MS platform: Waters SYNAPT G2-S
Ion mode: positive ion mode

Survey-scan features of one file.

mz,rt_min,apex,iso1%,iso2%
128.954,4.42,2.2e2,-,-
684.188,4.42,2.0e2,-,-
413.263,4.42,1.4e2,-,-
144.928,4.44,2.8e2,-,-
260.956,4.44,1.8e2,-,-
833.251,4.44,1.6e2,-,-
570.596,4.44,1.4e2,-,-
487.512,4.44,1.3e2,-,-
212.237,4.46,4.2e2,-,-
214.954,4.46,2.8e2,-,-
297.139,4.46,1.5e2,-,-
710.211,4.47,3.6e2,-,-
306.304,4.47,2.9e2,-,-
189.113,4.47,1.6e2,-,-
172.943,4.47,1.4e2,-,-
217.105,4.49,4.0e2,-,-
156.065,4.49,3.4e2,-,-
322.989,4.49,2.7e2,-,-
181.169,4.49,1.6e2,-,-
169.130,4.49,1.3e2,-,-
354.283,4.51,2.8e2,-,-
149.024,4.51,2.0e2,-,-
612.183,4.51,1.7e2,-,-
399.245,4.51,1.3e2,-,-
126.022,4.52,2.0e2,-,-
247.165,4.52,2.0e2,-,-
800.252,4.52,1.6e2,-,-
177.111,4.52,1.3e2,-,-
234.181,4.54,1.6e2,-,-
247.004,4.54,1.5e2,-,-
183.194,4.56,1.5e2,-,-
273.165,4.56,1.4e2,-,-
378.958,4.56,1.2e2,-,-
344.983,4.58,3.2e2,-,-
148.086,4.58,2.3e2,-,-
103.075,4.58,1.4e2,-,-
550.628,4.60,2.7e2,-,-
339.971,4.60,1.5e2,-,-
268.298,4.62,3.1e2,-,-
335.340,4.62,2.2e2,-,-
125.071,4.62,1.6e2,-,-
658.510,4.62,1.4e2,-,-
143.030,4.64,3.2e2,-,-
230.143,4.64,2.5e2,-,-
354.286,4.64,2.0e2,-,-
413.266,4.64,1.8e2,-,-
213.115,4.64,1.2e2,-,-
226.107,4.67,2.6e2,-,-
420.974,4.67,1.9e2,-,-
374.339,4.67,1.2e2,-,-
209.154,4.69,1.5e2,-,-
423.197,4.69,1.4e2,-,-
685.205,4.71,4.1e2,-,-
146.165,4.71,4.1e2,-,-
751.220,4.71,3.4e2,-,-
188.177,4.71,2.9e2,-,-
138.055,4.71,2.7e2,-,-
257.968,4.71,2.0e2,-,-
142.034,4.71,1.8e2,-,-
217.101,4.71,1.8e2,-,-
112.896,4.71,1.7e2,-,-
207.123,4.71,1.7e2,-,-
298.147,4.71,1.6e2,-,-
126.055,4.72,3.2e2,-,-
230.251,4.72,2.3e2,-,-
516.540,4.72,1.5e2,-,-
101.008,4.74,2.1e2,-,-
144.102,4.76,1.6e2,-,-
225.159,4.76,1.4e2,-,-
346.309,4.76,1.2e2,-,-
136.931,4.79,3.3e2,-,-
156.065,4.79,2.7e2,-,-
280.097,4.79,2.5e2,-,-
414.953,4.79,2.1e2,-,-
271.202,4.79,1.7e2,-,-
694.183,4.79,1.2e2,-,-
194.117,4.81,4.4e2,-,-
753.241,4.81,1.5e2,-,-
148.086,4.83,2.5e2,-,-
711.212,4.83,1.9e2,-,-
399.249,4.83,1.3e2,-,-
162.113,4.83,1.3e2,-,-
207.125,4.84,1.4e2,-,-
217.104,4.87,4.5e2,-,-
247.166,4.87,1.7e2,-,-
801.250,4.87,1.6e2,-,-
160.900,4.87,1.4e2,-,-
278.957,4.87,1.4e2,-,-
112.112,4.89,4.2e2,-,-
835.232,4.89,3.2e2,-,-
420.968,4.89,2.9e2,-,-
220.971,4.89,2.7e2,-,-
413.265,4.89,2.7e2,-,-
159.010,4.89,2.0e2,-,-
302.974,4.91,4.5e2,-,-
359.240,4.91,3.7e2,-,-
240.915,4.91,1.9e2,-,-
120.967,4.91,1.6e2,-,-
502.970,4.91,1.4e2,-,-
360.957,4.92,4.6e2,-,-
180.978,4.92,2.9e2,-,-
253.047,4.92,1.6e2,-,-
164.931,4.94,3.8e2,-,-
129.139,4.94,2.9e2,-,-
715.158,4.94,2.2e2,-,-
801.239,4.94,1.9e2,68,-
800.244,4.94,1.8e2,-,-
273.168,4.94,1.7e2,-,-
322.987,4.94,1.5e2,-,-
230.247,4.96,2.2e2,-,-
375.214,4.98,1.4e2,-,-
258.280,4.99,2.9e2,-,-
175.132,4.99,1.8e2,-,-
686.203,5.01,3.8e2,-,-
835.243,5.01,2.0e2,-,-
413.268,5.01,1.9e2,-,-
312.360,5.01,1.6e2,-,-
271.167,5.01,1.6e2,-,-
142.038,5.01,1.2e2,-,-
194.118,5.03,1.5e2,-,-
401.218,5.03,1.5e2,-,-
686.196,5.04,3.4e2,-,-
526.430,5.04,1.3e2,-,-
836.230,5.04,1.3e2,-,-
268.300,5.06,4.0e2,-,-
570.457,5.06,1.3e2,-,-
354.283,5.10,3.1e2,-,-
298.144,5.10,2.3e2,-,-
181.170,5.10,1.9e2,-,-
213.114,5.10,1.7e2,-,-
156.065,5.11,4.5e2,-,-
759.229,5.11,4.2e2,-,-
165.114,5.11,2.7e2,-,-
610.182,5.11,2.6e2,-,-
800.239,5.11,1.3e2,-,-
173.079,5.14,1.6e2,-,-
103.075,5.16,2.0e2,-,-
335.339,5.16,1.8e2,-,-
157.170,5.18,3.1e2,-,-
762.213,5.18,2.0e2,-,-
273.166,5.18,1.7e2,-,-
180.905,5.18,1.4e2,-,-
179.036,5.19,1.5e2,-,-
359.241,5.21,2.5e2,-,-
326.374,5.21,2.5e2,-,-
226.181,5.21,1.8e2,-,-
256.967,5.23,3.3e2,-,-
126.054,5.23,3.0e2,-,-
171.147,5.23,2.1e2,-,-
129.102,5.23,1.4e2,-,-
230.140,5.24,2.6e2,-,-
146.165,5.24,2.3e2,-,-
693.180,5.24,2.1e2,-,-
230.246,5.24,1.9e2,-,-
149.023,5.26,2.4e2,-,-
359.237,5.26,2.2e2,-,-
611.191,5.26,1.7e2,-,-
550.618,5.26,1.3e2,-,-
832.246,5.28,4.1e2,-,-
188.176,5.28,3.8e2,-,-
761.224,5.28,2.9e2,-,-
423.197,5.28,1.9e2,-,-
258.280,5.28,1.7e2,-,-
686.184,5.28,1.6e2,-,-
271.201,5.28,1.4e2,-,-
710.195,5.30,4.1e2,-,-
611.181,5.30,1.7e2,-,-
187.126,5.30,1.5e2,-,-
102.968,5.30,1.2e2,-,-
298.149,5.31,3.1e2,-,-
170.131,5.31,2.8e2,-,-
213.116,5.33,1.3e2,-,-
834.225,5.35,2.5e2,-,-
209.173,5.35,1.7e2,-,-
189.173,5.35,1.3e2,-,-
711.207,5.36,3.5e2,-,-
459.477,5.36,2.8e2,-,-
526.429,5.36,2.5e2,-,-
258.276,5.36,1.7e2,-,-
166.098,5.36,1.5e2,-,-
834.245,5.38,1.7e2,-,-
156.067,5.41,4.2e2,-,-
199.181,5.41,2.1e2,-,-
125.026,5.41,1.4e2,-,-
208.167,5.43,4.3e2,-,-
751.217,5.43,2.8e2,-,-
335.342,5.43,1.7e2,-,-
355.071,5.43,1.4e2,-,-
128.954,5.43,1.4e2,-,-
752.235,5.44,4.2e2,-,-
832.248,5.44,3.0e2,-,-
515.527,5.44,1.9e2,-,-
376.354,5.44,1.4e2,-,-
348.324,5.46,4.0e2,-,-
685.206,5.46,3.0e2,-,-
686.207,5.46,2.8e2,-,-
762.215,5.46,1.8e2,-,-
189.112,5.46,1.4e2,-,-
388.393,5.48,2.6e2,-,-
169.135,5.48,2.2e2,-,-
181.169,5.50,1.9e2,-,-
694.180,5.50,1.3e2,-,-
326.373,5.53,2.7e2,-,-
799.252,5.53,1.4e2,-,-
459.473,5.55,4.4e2,-,-
169.133,5.55,4.3e2,-,-
138.055,5.55,3.2e2,-,-
170.128,5.55,2.8e2,-,-
230.247,5.55,2.7e2,-,-
217.106,5.55,2.4e2,-,-
375.211,5.55,2.0e2,-,-
280.096,5.58,1.8e2,-,-
551.627,5.58,1.4e2,-,-
658.504,5.58,1.3e2,-,-
187.126,5.60,2.2e2,-,-
213.113,5.60,2.0e2,-,-
227.109,5.60,1.3e2,-,-
752.229,5.62,3.8e2,34,-
139.123,5.62,2.4e2,-,-
835.240,5.63,1.7e2,-,-
247.162,5.63,1.7e2,-,-
611.182,5.63,1.6e2,-,-
157.134,5.63,1.2e2,-,-
129.102,5.65,2.5e2,-,-
173.079,5.65,1.5e2,-,-
332.354,5.65,1.3e2,-,-
125.071,5.65,1.3e2,-,-
189.113,5.71,1.5e2,-,-
760.230,5.73,2.9e2,-,-
330.202,5.73,1.9e2,-,-
399.250,5.73,1.8e2,-,-
271.165,5.75,1.4e2,-,-
613.181,5.75,1.2e2,-,-
230.139,5.76,3.6e2,-,-
133.064,5.76,3.1e2,-,-
335.341,5.76,2.1e2,-,-
175.132,5.78,2.0e2,-,-
687.190,5.78,1.7e2,-,-
413.264,5.78,1.5e2,-,-
309.165,5.78,1.4e2,-,-
339.228,5.78,1.2e2,-,-
686.204,5.80,2.6e2,-,-
687.201,5.80,2.5e2,-,-
260.208,5.80,2.0e2,-,-
326.381,5.80,1.8e2,-,-
165.110,5.83,2.0e2,-,-
247.169,5.83,2.0e2,-,-
612.181,5.83,1.8e2,-,-
162.112,5.85,4.0e2,-,-
487.503,5.85,3.4e2,-,-
761.215,5.85,3.4e2,-,-
376.354,5.85,1.2e2,-,-
129.103,5.87,2.6e2,-,-
196.878,5.87,1.4e2,-,-
166.097,5.87,1.3e2,-,-
156.149,5.88,2.3e2,-,-
663.459,5.88,1.3e2,-,-
171.148,5.90,3.8e2,-,-
354.283,5.90,3.4e2,-,-
226.180,5.90,2.4e2,-,-
332.354,5.90,1.6e2,-,-
100.076,5.90,1.6e2,-,-
112.896,5.90,1.4e2,-,-
710.199,5.92,3.7e2,70,-
280.096,5.92,2.2e2,-,-
187.127,5.92,1.3e2,-,-
612.172,5.95,1.8e2,-,-
273.167,5.95,1.7e2,-,-
144.102,5.95,1.5e2,-,-
194.154,5.98,3.3e2,-,-
799.244,5.98,1.7e2,-,-
611.185,6.02,1.8e2,-,-
268.299,6.03,3.9e2,-,-
107.060,6.03,1.2e2,-,-
610.182,6.07,2.5e2,-,-
258.279,6.07,2.0e2,-,-
486.508,6.08,3.3e2,-,-
320.297,6.08,1.4e2,-,-
171.151,6.10,4.2e2,-,-
148.086,6.10,2.1e2,-,-
176.875,6.10,1.6e2,-,-
175.135,6.10,1.4e2,-,-
752.223,6.12,3.2e2,-,-
217.104,6.12,2.4e2,-,-
686.196,6.14,4.0e2,-,-
834.244,6.14,3.3e2,44,44
550.624,6.15,1.9e2,-,-
227.108,6.15,1.5e2,-,-
182.187,6.17,1.7e2,-,-
611.174,6.17,1.4e2,-,-
375.212,6.17,1.4e2,-,-
614.479,6.17,1.3e2,-,-
299.145,6.17,1.2e2,-,-
658.507,6.17,1.2e2,-,-
306.306,6.19,4.5e2,-,-
271.165,6.19,1.9e2,-,-
187.127,6.19,1.4e2,-,-
832.230,6.22,4.4e2,-,-
124.024,6.22,2.5e2,-,-
388.392,6.22,2.2e2,-,-
761.220,6.23,2.4e2,-,-
217.102,6.23,1.8e2,-,-
150.111,6.23,1.3e2,-,-
362.373,6.25,2.9e2,-,-
687.194,6.27,1.7e2,-,-
107.061,6.27,1.4e2,-,-
693.181,6.28,2.6e2,-,-
753.229,6.28,1.7e2,-,-
180.903,6.28,1.5e2,-,-
693.171,6.30,2.4e2,-,-
376.356,6.30,1.5e2,-,-
174.091,6.30,1.3e2,-,-
760.223,6.32,3.9e2,-,-
487.503,6.32,3.5e2,-,-
308.186,6.32,1.6e2,-,-
125.071,6.32,1.5e2,-,-
512.410,6.32,1.2e2,-,-
285.332,6.34,3.5e2,-,-
710.206,6.34,3.5e2,-,-
126.055,6.34,3.3e2,-,-
335.339,6.34,3.0e2,-,-
165.112,6.34,2.6e2,-,-
348.326,6.34,2.6e2,-,-
327.380,6.34,1.3e2,-,-
550.620,6.34,1.3e2,-,-
166.097,6.34,1.2e2,-,-
268.301,6.35,2.8e2,-,-
835.238,6.35,2.6e2,-,-
762.219,6.35,2.0e2,-,-
181.170,6.35,1.8e2,-,-
231.123,6.35,1.7e2,-,-
280.094,6.37,2.6e2,-,-
209.170,6.37,1.6e2,-,-
213.113,6.37,1.4e2,-,-
711.197,6.37,1.4e2,-,-
359.240,6.40,1.7e2,-,-
836.234,6.40,1.4e2,-,-
753.210,6.40,1.3e2,-,-
176.875,6.42,1.6e2,-,-
188.177,6.44,1.9e2,-,-
299.109,6.44,1.4e2,-,-
271.168,6.44,1.2e2,-,-
247.166,6.46,2.4e2,-,-
195.121,6.46,1.6e2,-,-
171.148,6.48,4.2e2,-,-
227.111,6.48,2.0e2,-,-
207.123,6.50,2.7e2,-,-
170.093,6.50,2.4e2,-,-
170.131,6.50,2.2e2,-,-
196.878,6.50,1.5e2,-,-
355.287,6.50,1.3e2,-,-
349.327,6.50,1.2e2,-,-
330.203,6.52,1.3e2,-,-
299.151,6.54,1.8e2,-,-
199.178,6.54,1.4e2,-,-
126.055,6.55,4.5e2,-,-
760.229,6.57,2.8e2,-,-
149.024,6.57,2.7e2,-,-
753.234,6.57,1.6e2,-,-
611.181,6.59,2.1e2,-,-
267.131,6.59,2.0e2,-,-
199.180,6.59,1.6e2,-,-
189.112,6.59,1.4e2,-,-
610.179,6.60,2.5e2,-,-
612.179,6.60,2.5e2,-,-
835.226,6.60,1.9e2,-,-
230.249,6.60,1.4e2,-,-
170.081,6.62,3.2e2,-,-
258.278,6.62,2.1e2,-,-
271.168,6.62,1.8e2,-,-
348.327,6.64,3.2e2,-,-
752.231,6.64,3.1e2,-,-
150.112,6.64,1.2e2,-,-
348.323,6.66,3.4e2,-,-
362.372,6.66,3.0e2,-,-
326.378,6.66,2.3e2,-,-
194.117,6.67,3.4e2,-,-
241.271,6.67,3.3e2,-,-
761.218,6.69,4.2e2,47,-
687.198,6.69,3.2e2,-,-
236.148,6.69,3.0e2,-,-
247.165,6.71,2.0e2,-,-
180.903,6.71,1.7e2,-,-
148.086,6.72,2.2e2,-,-
799.245,6.72,1.2e2,-,-
834.238,6.75,4.6e2,-,-
160.902,6.75,2.9e2,-,-
686.195,6.77,4.3e2,-,-
170.130,6.77,2.1e2,-,-
686.200,6.79,4.2e2,-,-
459.474,6.79,3.6e2,-,-
230.246,6.79,2.0e2,-,-
835.234,6.80,1.8e2,-,-
173.079,6.82,1.5e2,-,-
125.107,6.84,2.6e2,-,-
217.102,6.84,1.9e2,-,-
685.191,6.84,1.8e2,-,-
196.878,6.86,1.4e2,-,-
209.172,6.86,1.4e2,-,-
399.251,6.86,1.3e2,-,-
